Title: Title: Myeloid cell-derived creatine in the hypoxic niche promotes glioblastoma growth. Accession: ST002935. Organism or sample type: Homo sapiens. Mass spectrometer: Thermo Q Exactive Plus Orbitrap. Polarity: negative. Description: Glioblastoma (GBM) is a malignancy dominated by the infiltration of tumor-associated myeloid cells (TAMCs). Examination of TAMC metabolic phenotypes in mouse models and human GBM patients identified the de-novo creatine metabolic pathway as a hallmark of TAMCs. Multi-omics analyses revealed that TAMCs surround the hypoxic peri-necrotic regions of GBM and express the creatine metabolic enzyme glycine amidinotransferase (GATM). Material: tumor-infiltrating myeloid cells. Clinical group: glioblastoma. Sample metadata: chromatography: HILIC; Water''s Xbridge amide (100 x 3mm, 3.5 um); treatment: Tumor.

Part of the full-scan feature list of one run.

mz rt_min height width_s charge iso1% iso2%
172.098 7.17 1.2e5 50 - - -
218.103 7.17 1.2e5 24 - - -
170.911 7.17 1.1e5 16 - - -
128.074 7.17 9.9e4 20 - - -
143.035 7.17 9.5e4 48 - - -
300.040 7.17 7.9e4 10 - - -
157.051 7.17 7.5e4 26 - - -
172.062 7.17 7.0e4 20 - - -
157.062 7.17 5.3e4 20 - - -
146.876 7.17 4.9e4 32 - - -
154.051 7.17 3.7e4 18 - - -
178.978 7.20 2.5e5 22 - - -
134.943 7.20 2.4e5 22 - - -
192.959 7.20 2.4e5 24 - - -
96.922 7.20 1.8e5 14 - - -
104.035 7.20 1.8e5 40 - - -
88.004 7.20 1.7e5 36 - - -
168.914 7.20 1.5e5 18 - - -
194.956 7.20 1.0e5 20 - - -
252.942 7.20 1.0e5 16 - - -
90.019 7.20 8.5e4 28 - - -
209.934 7.20 8.4e4 16 - - -
99.007 7.20 7.8e4 22 - - -
116.025 7.20 7.5e4 171 - - -
150.887 7.20 7.2e4 14 - - -
119.054 7.20 5.2e4 20 - - -
94.039 7.20 5.0e4 14 - - -
127.997 7.20 4.7e4 16 - - -
184.832 7.23 1.2e5 10 - - -
117.056 7.23 9.6e4 40 - - -
186.114 7.23 6.5e4 60 - - -
147.066 7.23 6.3e4 82 - - -
174.964 7.23 6.1e4 48 - - -
186.829 7.23 3.9e4 12 - - -
119.031 7.26 2.2e5 10 - - -
168.858 7.26 1.2e5 14 - - -
119.017 7.26 1.2e5 8 - - -
112.040 7.26 9.9e4 103 - - -
122.025 7.26 8.8e4 34 - - -
300.749 7.26 8.1e4 12 - - -
119.041 7.26 7.9e4 34 - - -
143.054 7.26 7.4e4 28 - - -
128.999 7.26 7.3e4 20 - - -
242.790 7.26 6.8e4 18 - - -
240.793 7.26 6.2e4 14 - - -
136.863 7.26 5.2e4 42 - - -
119.026 7.26 3.7e4 28 - - -
136.942 7.26 3.2e4 12 - - -
125.024 7.26 3.2e4 20 - - -
156.912 7.30 1.5e5 12 - - -
166.861 7.30 1.4e5 16 - - -
203.083 7.30 9.3e4 12 - - -
110.025 7.30 8.9e4 133 - - -
220.971 7.30 8.7e4 18 - - -
144.012 7.30 8.4e4 20 - - -
156.998 7.30 7.1e4 14 - - -
316.723 7.30 6.5e4 16 - - -
258.764 7.30 6.2e4 12 - - -
276.978 7.30 5.7e4 12 - - -
112.988 7.30 5.4e4 18 - - -
128.072 7.30 5.2e4 40 - - -
222.968 7.30 5.0e4 10 - - -
224.819 7.30 4.8e4 12 - - -
146.065 7.30 4.1e4 16 - - -
86.025 7.30 4.1e4 38 - - -
233.030 7.30 3.8e4 14 - - -
284.775 7.30 3.7e4 14 - - -
228.814 7.30 3.3e4 12 - - -
110.951 7.30 3.2e4 10 - - -
120.041 7.30 3.0e4 12 - - -
175.001 7.33 2.5e5 16 - - -
136.892 7.33 2.1e5 28 - - -
127.001 7.33 1.1e5 12 - - -
169.834 7.33 1.0e5 10 - - -
119.069 7.33 9.9e4 26 - - -
82.954 7.33 8.9e4 12 - - -
135.895 7.33 7.8e4 20 - - -
168.836 7.33 6.8e4 10 - - -
60.020 7.33 6.2e4 14 - - -
110.036 7.33 5.6e4 16 - - -
89.047 7.33 4.8e4 40 - - -
318.720 7.33 4.6e4 18 - - -
297.244 7.33 4.2e4 80 - - -
223.082 7.33 3.2e4 16 - - -
131.957 7.33 3.1e4 16 - - -
132.868 7.36 1.6e5 50 - - -
170.833 7.36 1.1e5 16 - - -
167.837 7.36 1.0e5 8 - - -
119.947 7.36 9.0e4 48 - - -
68.014 7.36 8.1e4 48 - - -
215.033 7.36 8.0e4 10 - - -
241.031 7.36 6.8e4 24 - - -
111.009 7.36 6.7e4 18 - - -
172.830 7.36 6.0e4 12 - - -
302.746 7.36 4.8e4 18 - - -
113.024 7.36 4.8e4 119 - - -
88.012 7.36 4.1e4 28 - - -
95.025 7.36 3.1e4 42 - - -
199.805 7.36 2.8e4 16 - - -
123.902 7.36 2.7e4 26 - - -
161.046 7.40 1.1e5 139 - - -
119.000 7.40 9.1e4 16 - - -
126.031 7.40 6.9e4 42 - - -
114.020 7.40 6.8e4 66 - - -
226.816 7.40 6.5e4 16 - - -
89.002 7.40 5.1e4 22 - - -
119.049 7.40 5.1e4 24 - - -
138.056 7.40 4.6e4 38 - - -
132.900 7.40 4.6e4 18 - - -
119.043 7.40 3.9e4 18 - - -
140.035 7.40 3.6e4 24 - - -
154.037 7.40 3.1e4 8 - - -
195.811 7.43 4.1e4 14 - - -
194.989 7.43 3.6e4 14 - - -
99.020 7.43 3.3e4 24 - - -
72.009 7.43 2.7e4 28 - - -
118.931 7.50 1.3e5 12 - - -
104.954 7.50 3.1e4 12 - - -
140.986 7.53 2.7e5 12 - - -
172.994 7.53 7.4e4 8 - - -
87.045 7.53 5.1e4 8 - - -
121.944 7.53 3.6e4 58 - - -
402.007 7.53 3.3e4 12 - - -
207.051 7.53 3.1e4 12 - - -
116.929 7.53 2.7e4 16 - - -
102.957 7.56 8.5e4 14 - - -
162.966 7.56 5.3e4 8 - - -
120.928 7.56 3.7e4 10 - - -
84.029 7.60 4.1e4 60 - - -
269.013 7.60 3.1e4 16 - - -
156.998 7.63 9.5e4 22 - - -
129.033 7.63 2.7e4 14 - - -
117.976 7.63 2.4e4 18 - - -
141.022 7.66 6.0e4 79 - - -
96.009 7.66 3.4e4 28 - - -
229.000 7.70 2.6e4 30 - - -
142.999 7.73 1.2e5 42 - - -
91.031 7.73 1.0e5 8 - - -
187.038 7.73 8.7e4 14 - - -
250.982 7.73 7.2e4 40 - - -
209.989 7.73 5.1e4 34 - - -
198.976 7.73 5.1e4 87 - - -
258.057 7.73 4.2e4 10 - - -
89.002 7.73 3.8e4 84 - - -
120.041 7.73 3.4e4 42 - - -
185.119 7.73 3.1e4 28 - - -
126.905 7.76 1.1e5 32 - - -
222.135 7.76 3.9e4 20 - - -
146.966 7.76 2.8e4 14 - - -
82.954 7.76 2.3e4 10 - - -
252.979 7.76 2.3e4 26 - - -
256.059 7.80 1.3e5 16 - - -
69.009 7.80 1.3e5 50 - - -
141.011 7.80 7.5e4 24 - - -
203.030 7.80 7.3e4 66 - - -
88.012 7.80 3.3e4 10 - - -
60.019 7.83 9.2e4 18 - - -
160.842 7.83 8.9e4 12 - - -
197.808 7.83 7.9e4 20 - - -
185.082 7.83 7.9e4 54 - - -
162.839 7.83 6.9e4 14 - - -
89.047 7.83 3.2e4 119 - - -
145.070 7.83 3.2e4 40 - - -
155.046 7.83 3.0e4 14 - - -
125.025 7.83 2.6e4 18 - - -
91.031 7.86 1.1e5 8 - - -
127.040 7.86 2.5e4 10 - - -
60.005 7.86 1.8e4 30 - - -
283.029 7.90 2.1e5 26 1 19 -
137.036 7.90 1.1e5 12 - - -
396.982 7.90 5.3e4 24 - - -
359.015 7.90 5.2e4 24 - - -
320.998 7.90 4.2e4 18 - - -
140.972 7.90 3.8e4 52 - - -
214.950 7.90 3.4e4 52 - - -
156.938 7.90 2.7e4 50 - - -
157.044 7.90 2.6e4 16 - - -
197.093 7.90 2.6e4 16 - - -
119.030 7.93 2.1e5 38 - - -
223.020 7.93 1.8e5 89 - - -
221.067 7.93 7.7e4 107 - - -
343.038 7.93 6.5e4 16 - - -
220.996 7.93 5.6e4 56 - - -
125.043 7.93 3.4e4 22 - - -
100.004 7.93 3.4e4 83 - - -
100.040 7.93 3.1e4 26 - - -
157.123 7.93 2.8e4 28 - - -
99.020 7.93 2.4e4 8 - - -
141.023 7.96 7.6e4 83 - - -
138.020 7.96 3.8e4 68 - - -
116.929 7.96 3.3e4 10 - - -
127.051 7.99 1.3e5 113 - - -
135.921 7.99 2.4e4 14 - - -
130.889 8.03 1.7e5 8 - - -
119.000 8.03 1.0e5 32 - - -
112.896 8.03 5.9e4 8 - - -
60.020 8.03 5.6e4 16 - - -
241.031 8.03 2.9e4 12 - - -
223.082 8.03 2.3e4 32 - - -
87.045 8.03 2.0e4 16 - - -
91.051 8.06 7.6e4 66 - - -
118.897 8.06 6.8e4 22 - - -
185.118 8.06 2.1e4 14 - - -
88.936 8.06 2.1e4 10 - - -
210.983 8.09 2.5e5 30 1 11 -
142.999 8.09 1.6e5 10 - - -
180.042 8.09 4.6e4 76 - - -
286.912 8.09 4.6e4 44 - - -
103.003 8.09 4.5e4 22 - - -
114.030 8.09 2.3e4 18 - - -
374.245 8.09 2.2e4 12 - - -
103.031 8.09 1.9e4 12 - - -
215.033 8.13 9.1e4 10 - - -
176.093 8.13 5.9e4 8 - - -
119.049 8.13 4.6e4 20 - - -
119.019 8.13 2.7e4 14 - - -
140.840 8.13 2.2e4 14 - - -
171.066 8.16 5.3e4 30 - - -
233.030 8.16 3.7e4 52 - - -
125.001 8.16 3.7e4 28 - - -
155.046 8.16 3.4e4 28 - - -
118.990 8.16 2.9e4 12 - - -
156.998 8.19 1.3e5 34 - - -
195.811 8.19 6.9e4 10 - - -
146.082 8.19 6.8e4 119 - - -
336.971 8.19 3.8e4 48 - - -
284.030 8.19 3.4e4 24 - - -
133.014 8.19 3.0e4 18 - - -
145.014 8.19 2.6e4 36 - - -
94.030 8.19 2.1e4 16 - - -
174.993 8.23 9.0e4 105 - - -
60.020 8.23 6.8e4 12 - - -
258.984 8.23 3.3e4 50 - - -
113.036 8.23 3.2e4 54 - - -
314.980 8.26 1.1e5 34 - - -
149.995 8.26 9.4e4 147 - - -
141.011 8.26 7.6e4 50 - - -
301.001 8.26 4.9e4 22 - - -
239.068 8.26 4.4e4 28 - - -
285.026 8.26 3.3e4 52 - - -
165.075 8.26 3.2e4 24 - - -
119.031 8.29 2.2e5 44 - - -
119.042 8.29 6.2e4 12 - - -
157.087 8.29 5.6e4 54 - - -
248.973 8.29 4.3e4 84 - - -
396.982 8.29 3.4e4 18 - - -
119.054 8.29 3.1e4 26 - - -
274.958 8.29 2.7e4 12 - - -
101.819 8.29 2.0e4 34 - - -
180.067 8.33 2.3e5 10 - - -
146.046 8.33 1.8e5 14 - - -
156.984 8.33 6.0e4 20 - - -
359.015 8.33 5.3e4 30 - - -
381.007 8.33 4.9e4 56 - - -
125.043 8.33 4.9e4 14 - - -
327.115 8.33 3.3e4 26 - - -
94.039 8.33 3.2e4 36 - - -
143.108 8.36 5.4e4 96 - - -
159.103 8.36 4.5e4 10 - - -
186.077 8.36 4.0e4 16 - - -
142.999 8.39 1.3e5 22 - - -
119.041 8.39 8.5e4 28 - - -
60.020 8.39 6.1e4 10 - - -
343.038 8.39 6.0e4 42 - - -
141.062 8.39 3.0e4 50 - - -
187.098 8.42 1.7e5 22 - - -
300.004 8.42 3.7e4 34 - - -
151.051 8.42 3.6e4 42 - - -
98.974 8.42 2.2e4 18 - - -
112.023 8.46 5.7e4 129 - - -
113.027 8.49 5.6e4 117 - - -
119.020 8.49 4.3e4 75 - - -
86.025 8.49 2.5e4 18 - - -
266.019 8.52 9.2e4 12 - - -
122.025 8.52 7.9e4 64 - - -
79.957 8.52 7.2e4 10 - - -
122.033 8.52 6.0e4 44 - - -
125.005 8.52 5.0e4 10 - - -
206.011 8.56 2.6e5 12 - - -
249.022 8.56 1.8e5 8 - - -
286.978 8.56 1.1e5 10 - - -
181.966 8.56 1.0e5 14 - - -
197.940 8.56 9.5e4 14 - - -
271.004 8.56 9.0e4 8 - - -
143.071 8.56 5.9e4 66 - - -
111.947 8.56 5.4e4 28 - - -
281.997 8.56 5.3e4 10 - - -
138.020 8.56 4.5e4 68 - - -
119.031 8.59 2.1e5 26 - - -
166.023 8.59 1.9e5 32 - - -
326.111 8.59 1.4e5 155 - - -
371.137 8.59 1.3e5 10 - - -
130.042 8.59 8.5e4 32 - - -
163.061 8.59 5.4e4 14 - - -
159.992 8.59 4.4e4 74 - - -
109.041 8.59 4.4e4 115 - - -
145.087 8.59 4.2e4 95 - - -
99.020 8.59 3.7e4 34 - - -
419.171 8.62 2.7e5 8 - - -
339.071 8.62 8.1e4 8 - - -
417.026 8.62 5.1e4 48 - - -
125.025 8.62 4.5e4 42 - - -
242.176 8.62 3.8e4 22 - - -
118.023 8.62 3.4e4 88 - - -
118.030 8.62 2.9e4 83 - - -
119.071 8.66 8.5e4 32 - - -
141.062 8.69 3.1e4 60 - - -
356.104 8.69 2.7e4 40 - - -
157.044 8.69 2.5e4 8 - - -
202.030 8.72 8.3e4 10 - - -
119.081 8.72 4.5e4 74 - - -
223.083 8.72 2.7e4 26 - - -
119.054 8.72 2.4e4 26 - - -
119.031 8.76 2.2e5 36 - - -
136.892 8.76 3.5e4 10 - - -
89.002 8.76 2.8e4 46 - - -
156.998 8.79 1.3e5 24 - - -
215.033 8.79 1.1e5 12 - - -
139.051 8.79 6.5e4 18 - - -
144.013 8.79 3.5e4 42 - - -
157.123 8.79 3.0e4 14 - - -
320.998 8.79 2.4e4 28 - - -
179.056 8.82 8.9e4 74 - - -
119.947 8.82 5.5e4 52 - - -
128.072 8.82 4.5e4 56 - - -
140.035 8.82 3.1e4 48 - - -
187.098 8.86 1.8e5 14 - - -
122.025 8.86 5.9e4 64 - - -
143.054 8.86 3.8e4 40 - - -
140.972 8.86 2.9e4 56 - - -
151.051 8.86 2.8e4 26 - - -
174.017 8.89 2.7e5 10 - - -
191.020 8.89 2.5e5 12 - - -
111.009 8.89 2.1e5 12 - - -
211.002 8.89 2.0e5 12 - - -
233.030 8.89 1.9e5 12 - - -
112.988 8.89 1.7e5 14 - - -
115.004 8.89 1.5e5 14 - - -
71.014 8.89 1.2e5 58 - - -
228.009 8.89 8.5e4 12 - - -
190.036 8.89 7.6e4 8 - - -
123.902 8.89 6.3e4 16 - - -
189.004 8.89 6.0e4 12 - - -
145.014 8.89 5.3e4 32 - - -
136.863 8.89 5.1e4 38 - - -
212.999 8.89 5.0e4 12 - - -
242.991 8.89 3.7e4 10 - - -
119.031 8.92 2.0e5 8 - - -
85.030 8.92 1.4e5 12 - - -
177.041 8.92 1.1e5 32 - - -
134.865 8.92 1.0e5 18 - - -
136.991 8.92 9.5e4 78 - - -
236.005 8.92 9.4e4 14 - - -
245.007 8.92 6.3e4 10 - - -
203.030 8.92 5.8e4 64 - - -
109.004 8.92 4.6e4 46 - - -
267.091 8.92 2.6e4 14 - - -
138.056 8.95 3.5e4 44 - - -
194.989 8.95 2.4e4 22 - - -
102.056 8.99 1.6e5 169 - - -
119.172 8.99 1.1e5 14 - - -
143.992 8.99 5.0e4 52 - - -
125.043 8.99 4.2e4 68 - - -
140.839 8.99 2.6e4 18 - - -
114.030 8.99 1.9e4 8 - - -
119.070 9.02 1.1e5 84 - - -
157.051 9.02 6.4e4 58 - - -
106.023 9.02 2.8e4 20 - - -
208.935 9.05 2.5e5 36 - - -
120.012 9.05 2.4e5 22 - - -
228.081 9.05 1.7e5 10 - - -
125.018 9.05 1.7e5 10 - - -
173.082 9.05 7.9e4 12 - - -
130.042 9.05 6.2e4 8 - - -
210.932 9.09 1.0e5 32 - - -
147.030 9.12 5.3e4 56 - - -
116.929 9.12 3.5e4 22 - - -
167.021 9.15 2.2e5 8 - - -
239.077 9.15 1.5e5 176 - - -
92.026 9.15 5.0e4 66 - - -
252.979 9.15 4.7e4 30 - - -
214.950 9.15 3.7e4 24 - - -
171.139 9.15 3.7e4 60 - - -
94.981 9.19 1.5e5 50 - - -
171.066 9.19 4.6e4 28 - - -
297.244 9.19 4.3e4 28 - - -
136.892 9.22 3.9e4 26 - - -
165.023 9.22 3.5e4 22 - - -
87.020 9.22 2.3e4 28 - - -
165.041 9.25 1.5e5 14 - - -
250.982 9.25 1.1e5 32 - - -
91.031 9.25 6.8e4 14 - - -
236.992 9.25 5.5e4 24 - - -
126.031 9.25 4.2e4 56 - - -
159.103 9.25 3.1e4 50 - - -
227.005 9.25 3.1e4 28 - - -
301.052 9.25 2.8e4 12 - - -
173.958 9.25 2.2e4 26 - - -
133.014 9.32 5.0e4 34 - - -
111.947 9.32 3.4e4 12 - - -
